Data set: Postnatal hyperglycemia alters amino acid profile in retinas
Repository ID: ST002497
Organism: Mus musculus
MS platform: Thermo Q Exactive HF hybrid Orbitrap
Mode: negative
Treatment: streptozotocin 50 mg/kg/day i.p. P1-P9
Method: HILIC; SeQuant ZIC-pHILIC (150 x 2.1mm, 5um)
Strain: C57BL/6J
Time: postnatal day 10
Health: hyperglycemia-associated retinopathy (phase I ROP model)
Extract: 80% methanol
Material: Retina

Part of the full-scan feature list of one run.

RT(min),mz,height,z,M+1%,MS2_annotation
11.60,271.0603,5.7e5,1,7,
11.60,110.9841,4.3e5,-,-,
11.60,124.0319,3.7e5,-,-,
11.65,146.0761,6.2e5,1,5,
11.65,106.0398,5.4e5,-,-,
11.65,299.0551,2.2e5,-,-,
11.65,107.0351,1.9e5,-,-,
11.68,131.0450,1.8e6,1,4,
11.68,152.0586,9.0e5,-,-,
11.68,146.0125,6.7e5,1,5,
11.68,307.0732,5.3e5,1,6,
11.70,146.0447,7.1e7,1,5,
11.70,128.0341,2.9e6,1,4,
11.70,174.0818,6.5e5,1,6,
11.70,168.0269,4.5e5,-,-,
11.70,147.0417,2.2e5,-,-,
11.73,329.1117,1.5e6,1,12,
11.76,174.0397,7.9e7,1,7,
11.76,102.0548,5.7e6,1,3,
11.76,130.0498,2.2e6,1,4,
11.76,95.9606,5.4e5,-,-,
11.76,114.0185,4.1e5,-,-,
11.76,167.0344,2.5e5,-,-,
11.76,175.0372,2.1e5,-,-,
11.78,244.0587,9.9e6,1,6,
11.78,96.9684,4.9e6,-,-,
11.78,182.0578,3.4e6,1,5,
11.78,78.9578,1.1e6,-,-,
11.78,122.9841,5.6e5,-,-,
11.78,152.0107,3.5e5,-,-,
11.78,156.0292,1.9e5,-,-,
11.78,427.1249,1.7e5,1,13,
11.85,175.0238,2.9e6,1,5,
11.85,130.0610,5.3e5,-,-,
11.85,173.9989,4.6e5,-,-,
11.85,249.0215,3.2e5,-,-,
11.85,350.0726,2.8e5,-,-,
11.88,315.0960,4.0e5,1,10,
11.88,161.0445,3.6e5,1,7,
11.88,132.0016,2.5e5,-,-,
11.88,300.0486,1.9e5,1,9,
11.91,160.0604,1.9e6,1,5,
11.91,166.0281,3.3e5,-,-,
11.91,150.0331,3.0e5,-,-,
11.95,88.0392,3.3e6,1,2,
11.95,225.0986,7.4e5,1,8,
11.95,132.0562,5.4e5,1,5,
11.95,132.0007,4.2e5,1,6,
11.95,287.0494,3.3e5,1,9,
11.95,106.0398,2.6e5,-,-,
11.95,265.0674,1.7e5,1,9,
11.98,132.0288,5.7e7,1,5,
11.98,137.0394,1.9e6,-,-,
11.98,115.0025,5.3e5,1,4,
11.98,154.0110,3.7e5,1,5,
12.00,74.0235,2.9e6,1,2,
12.03,171.0054,3.0e6,1,3,
12.03,304.0436,6.3e5,1,7,
12.03,132.0566,4.7e5,-,-,
12.03,224.0228,2.7e5,-,-,
12.06,214.0477,5.2e6,1,5,
12.06,229.0112,1.8e6,1,5,
12.06,426.0220,9.7e5,1,10,
12.08,372.1145,1.7e5,1,18,
12.10,104.0341,3.5e6,1,2,
12.10,207.0138,3.3e5,1,9,
12.12,112.0392,3.0e6,1,5,
12.12,135.0287,1.1e6,1,3,
12.15,190.0171,2.7e6,-,-,
12.15,115.0429,6.3e5,1,2,
12.15,194.0242,5.7e5,1,3,
12.17,323.0282,1.2e6,1,8,
12.20,273.0378,1.2e6,1,7,
12.23,606.0747,2.7e6,1,15,
12.23,274.1041,1.5e6,1,9,
12.23,302.5331,4.9e5,1,4,
12.23,487.1001,3.7e5,1,15,
12.25,210.0277,8.4e5,1,4,
12.25,174.0874,8.2e5,1,6,
12.27,131.0814,3.5e5,1,4,
12.29,117.0181,2.0e6,1,3,
12.29,203.0665,2.3e5,1,7,
12.31,147.0287,6.8e6,1,5,
12.33,613.1404,3.1e5,1,21,
12.36,258.0380,1.9e5,1,5,
12.36,168.9897,1.9e5,-,-,
12.40,106.0398,3.3e5,-,-,
12.40,134.0461,2.8e5,1,4,
12.49,172.9570,3.2e5,-,-,
12.49,90.9702,2.6e5,-,-,
12.51,229.0824,2.1e5,1,10,
12.61,167.9962,4.1e5,1,3,
12.63,145.0131,1.1e6,1,5,
12.63,101.0232,3.7e5,1,3,
12.63,161.9927,1.8e5,-,-,
12.63,303.0126,1.8e5,-,-,
12.66,191.0188,2.7e6,1,6,
12.66,129.0181,1.3e6,1,5,
12.66,209.0295,9.0e5,1,6,
12.66,87.0076,6.7e5,1,3,
12.66,111.0076,1.8e5,-,-,
12.70,239.0338,8.8e5,1,6,
12.73,281.0305,1.2e6,1,3,
12.73,135.0287,7.8e5,1,4,
12.75,140.0106,2.3e7,1,2,
12.75,207.0139,3.0e5,-,-,
12.77,229.0113,7.3e5,-,-,
12.77,288.9964,3.1e5,1,7,
12.77,96.9860,2.2e5,-,-,
12.79,307.0069,3.8e5,1,8,
12.79,103.0025,2.4e5,-,-,
12.81,237.9882,4.0e6,1,2,
12.81,326.9885,3.7e5,1,6,
12.81,335.9654,3.5e5,-,-,
12.83,96.9853,5.4e5,-,-,
12.83,96.9508,4.7e5,-,-,
12.85,78.9578,8.4e6,-,-,
12.85,322.0443,4.6e5,1,10,
12.88,96.9683,4.7e7,1,0,
12.88,194.9456,1.9e7,1,0,
12.88,176.9350,5.6e6,-,-,
12.90,292.9232,5.1e6,1,0,
12.90,390.9003,7.8e5,-,-,
12.90,414.8459,3.3e5,-,-,
12.90,216.9278,2.9e5,-,-,
12.90,488.8774,2.2e5,-,-,
12.92,512.8229,3.9e5,1,6,
12.92,96.9515,3.9e5,-,-,
12.92,356.9992,3.4e5,1,10,
12.95,259.0221,8.0e5,1,6,
12.95,96.9852,4.2e5,-,-,
12.97,96.9510,4.2e5,-,-,
12.97,133.0400,2.4e5,-,-,
13.00,333.0591,2.1e5,1,13,
13.02,133.0410,6.4e5,-,-,
13.04,230.9906,8.0e5,1,5,
13.04,132.9845,4.8e5,1,6,
13.09,133.0129,6.8e7,1,4,
13.09,115.0025,5.1e6,1,4,
13.09,275.0214,3.8e5,1,10,
13.09,96.9593,3.3e5,-,-,
13.09,71.0126,2.2e5,-,-,
13.11,168.9898,3.4e5,-,-,
13.11,182.9960,2.2e5,-,-,
13.13,133.0400,5.0e5,-,-,
13.13,84.0080,4.2e5,-,-,
13.13,412.8821,2.2e5,-,-,
13.17,314.9052,2.1e5,-,-,
13.20,132.9856,3.0e5,-,-,
13.20,96.9512,1.9e5,-,-,
13.23,445.0530,7.4e5,1,11,
13.25,196.8940,4.5e5,-,-,
13.25,289.0328,2.4e5,1,8,
13.27,505.9886,1.9e5,-,-,
13.32,334.8795,2.2e5,1,8,
13.32,319.0432,1.9e5,1,9,
13.39,96.9591,7.3e5,-,-,
13.39,254.9129,7.0e5,-,-,
13.44,565.0479,6.7e6,1,15,Uridine diphosphate glucose; C15H24N2O17P2 [M-H]-
13.44,402.9947,9.8e5,1,9,
13.44,560.1406,3.1e5,1,20,
13.46,179.0552,6.0e6,1,0,
13.46,207.0138,2.6e6,1,6,
13.46,282.0199,3.3e5,1,5,
13.49,135.0287,5.5e6,1,3,
13.49,277.0326,1.3e6,1,6,
13.49,180.0585,3.7e5,1,4,
13.49,221.0595,3.5e5,1,7,
13.49,395.0637,3.2e5,1,14,
13.53,174.9460,4.3e5,-,-,
13.58,189.0508,3.1e5,1,8,
13.60,195.9913,9.8e5,1,4,
13.60,124.0062,5.9e5,1,2,
13.60,152.0012,2.5e5,1,3,
13.60,460.0278,2.1e5,-,-,
13.62,362.0505,2.9e6,1,10,
13.62,180.5208,1.9e5,2,11,
13.67,184.9848,1.9e5,1,3,
13.81,401.0599,3.2e6,1,11,
13.86,303.0832,7.2e6,1,11,
13.86,285.0726,8.7e5,1,10,
13.86,259.0222,4.0e5,-,-,
13.88,151.0370,4.7e5,2,12,
13.90,275.0883,9.3e5,1,11,
13.90,607.1747,2.8e5,1,25,
13.92,425.0807,3.2e5,1,12,
13.99,106.0399,4.5e5,-,-,
14.11,289.0675,5.4e5,1,10,
14.26,259.0221,4.7e5,1,6,
14.31,236.0229,7.4e5,1,7,
14.31,191.0189,4.2e5,-,-,
14.44,205.0346,2.0e5,1,8,
14.52,611.1451,2.0e6,1,20,
14.54,305.0685,1.0e6,2,22,
14.54,247.0568,2.3e5,1,9,
14.56,88.9868,1.3e6,1,1,
14.56,261.0725,3.7e5,1,9,
14.65,204.9982,2.8e5,1,5,
14.67,194.9355,3.1e5,-,-,
14.79,442.0169,4.2e5,1,12,
14.79,96.9758,3.6e5,-,-,
14.81,118.9409,4.2e5,-,-,
14.83,96.9588,3.3e7,1,0,
14.83,194.9265,2.1e7,1,0,
14.83,176.9160,2.0e5,-,-,
14.83,336.0158,1.8e5,1,7,
14.85,216.9087,9.7e5,-,-,
14.85,195.9260,3.2e5,-,-,
14.85,314.8766,2.4e5,-,-,
14.85,97.9582,2.2e5,-,-,
14.87,173.0082,3.0e6,1,5,
14.87,129.0181,8.1e5,1,5,
14.87,96.9414,3.6e5,-,-,
14.87,96.9760,3.5e5,-,-,
14.87,85.0283,2.4e5,1,4,
14.87,138.9695,2.0e5,-,-,
14.93,174.9365,3.7e5,-,-,
14.93,336.8587,1.7e5,-,-,
14.98,194.9354,2.2e5,-,-,
15.00,288.9869,4.6e5,1,6,
15.00,294.9931,2.7e5,1,5,
15.09,111.0076,6.8e5,1,4,
15.12,191.0187,1.9e7,1,7,
15.57,112.0505,1.7e5,-,-,
16.43,172.9570,5.3e5,-,-,
16.89,191.0188,4.1e6,1,6,
16.99,110.0235,3.2e5,1,4,
17.01,159.5264,1.7e6,2,12,
17.01,216.0507,4.4e5,1,7,
17.04,320.0618,2.4e7,1,12,
17.04,302.0515,3.8e6,1,12,
17.04,641.1323,8.8e5,1,23,
17.04,240.0509,6.4e5,1,11,
17.04,663.1145,2.5e5,1,26,
17.06,111.0076,2.2e5,-,-,
17.06,418.0390,2.1e5,1,12,
17.08,342.0438,6.5e5,1,13,
17.12,364.0260,1.9e5,-,-,
17.65,131.0815,2.1e5,-,-,
17.72,106.0399,2.7e5,1,5,
18.71,106.0399,2.1e5,-,-,
19.17,145.0971,3.4e6,1,6,
19.19,153.1114,2.4e5,-,-,
19.42,318.8578,2.0e5,-,-,
20.04,172.9570,7.5e5,-,-,
20.15,195.0855,2.7e5,1,6,
20.17,131.0814,2.3e5,1,5,
20.19,173.1034,2.7e6,1,6,
20.21,183.1118,5.2e5,-,-,
20.73,116.9274,2.2e5,-,-,
21.42,156.9421,2.6e5,-,-,
22.12,90.9702,6.5e5,-,-,
24.43,100.9662,1.9e5,-,-,
24.50,367.8817,5.6e5,-,-,
24.50,124.0004,5.0e5,1,4,
24.50,612.7967,2.7e5,-,-,
24.52,506.8321,3.4e5,1,7,
24.54,100.9843,1.8e7,-,-,
24.54,162.9589,1.7e7,1,1,
24.54,228.9312,1.1e7,1,2,
24.54,188.9384,8.8e6,1,2,
24.54,166.9562,7.4e6,-,-,
24.54,122.9663,6.8e6,1,1,
24.54,144.9743,6.2e6,1,2,
24.54,184.9670,4.7e6,-,-,
24.54,294.9032,3.9e6,1,3,
24.54,334.8959,2.8e6,1,3,
24.54,80.0105,2.3e6,1,2,
24.54,400.8675,2.2e6,1,4,
24.54,268.9240,1.6e6,1,2,
24.54,272.9213,1.3e6,-,-,
24.54,96.9871,8.6e5,-,-,
24.54,347.8854,6.2e5,-,-,
24.54,356.9038,4.9e5,1,5,
24.54,440.8602,4.8e5,1,5,
24.54,312.9139,3.9e5,-,-,
24.54,440.8860,2.9e5,1,7,
24.54,484.8502,2.6e5,1,8,
24.54,378.8857,2.5e5,-,-,
24.54,202.9517,1.8e5,-,-,
24.56,140.9770,1.3e6,-,-,
24.56,206.9490,1.3e6,1,2,
24.56,145.9824,4.9e5,1,3,
24.56,250.9393,3.4e5,1,5,
24.58,100.9655,1.8e5,-,-,
24.65,101.0028,2.0e5,-,-,
24.65,101.9877,1.7e5,-,-,
24.91,244.9053,2.7e5,-,-,
24.93,204.9124,6.9e5,1,2,
24.93,178.9331,1.8e5,-,-,
25.03,182.9304,7.1e5,1,2,
25.03,138.9403,5.9e5,-,-,
25.10,106.0398,2.1e5,1,3,
25.26,220.8865,1.1e6,-,-,
25.26,320.8431,1.9e5,1,6,
25.31,97.9826,2.6e5,-,-,
25.38,298.8611,1.9e6,-,-,
25.38,118.9564,1.2e6,-,-,
25.38,177.9304,7.6e5,-,-,
25.38,276.8532,3.0e5,1,4,
25.38,116.9815,1.8e5,-,-,
25.40,139.9743,9.6e6,1,3,
25.40,72.9685,1.7e6,-,-,
25.40,216.9151,5.3e5,-,-,
25.40,172.9161,1.8e5,-,-,
25.43,116.9583,1.7e7,-,-,
25.43,160.9482,1.4e7,1,2,
25.43,198.9043,7.9e6,1,2,
25.43,95.9844,4.1e6,-,-,
25.43,336.8171,2.3e6,1,4,
25.43,374.7730,6.9e5,1,3,
25.43,300.8593,3.5e5,1,3,
25.45,236.8606,1.0e7,1,2,
25.45,154.9143,2.6e6,1,1,
25.45,260.9052,1.9e6,1,3,
25.45,292.8273,1.4e6,1,3,
25.45,436.7733,8.7e5,1,5,
25.45,398.8175,8.7e5,1,5,
25.45,119.0004,4.4e5,1,4,
25.45,360.8617,3.2e5,1,5,
25.45,254.8712,2.7e5,-,-,
25.45,97.9826,2.5e5,-,-,
25.45,498.7742,2.3e5,-,-,
25.45,536.7301,2.2e5,-,-,
25.45,474.7294,1.8e5,-,-,
25.45,430.7394,1.7e5,-,-,
25.49,116.9352,1.8e5,-,-,
25.55,116.9808,1.7e5,-,-,
26.18,204.9125,1.8e5,1,3,
